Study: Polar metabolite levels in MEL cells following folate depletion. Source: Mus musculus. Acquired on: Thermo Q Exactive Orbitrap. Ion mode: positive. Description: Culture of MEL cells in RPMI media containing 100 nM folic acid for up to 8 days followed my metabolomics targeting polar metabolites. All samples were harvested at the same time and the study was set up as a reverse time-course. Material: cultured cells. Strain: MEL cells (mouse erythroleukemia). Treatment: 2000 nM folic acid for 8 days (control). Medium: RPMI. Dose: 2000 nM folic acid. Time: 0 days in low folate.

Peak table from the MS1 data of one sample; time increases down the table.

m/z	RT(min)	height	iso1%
262.165	7.68	6.0e4	-
260.185	7.68	5.7e4	-
356.279	7.68	5.4e4	-
285.181	7.68	5.3e4	-
267.155	7.71	5.2e5	12
171.149	7.71	4.7e5	-
119.049	7.71	4.5e5	-
136.062	7.71	3.0e5	-
229.155	7.71	2.7e5	-
404.148	7.71	1.9e5	24
189.087	7.71	1.6e5	-
708.512	7.71	1.5e5	-
194.113	7.71	1.3e5	-
183.078	7.71	1.2e5	-
286.117	7.71	1.1e5	-
377.113	7.71	1.0e5	-
151.097	7.71	9.9e4	-
217.191	7.71	9.4e4	-
259.238	7.71	8.5e4	-
255.009	7.71	7.6e4	-
144.096	7.71	7.5e4	-
236.998	7.71	7.4e4	-
400.243	7.71	6.4e4	-
166.107	7.71	6.1e4	-
295.023	7.71	5.4e4	-
146.081	7.75	1.5e5	-
90.091	7.75	1.3e5	-
229.199	7.75	1.3e5	-
251.981	7.75	7.6e4	-
288.253	7.75	7.2e4	-
125.107	7.75	7.2e4	-
260.197	7.75	6.5e4	-
457.191	7.75	6.0e4	9
141.066	7.75	5.3e4	-
230.140	7.79	9.6e4	-
234.097	7.79	7.6e4	-
331.161	7.79	7.6e4	-
200.128	7.79	7.0e4	-
620.436	7.79	6.5e4	-
117.139	7.79	5.4e4	-
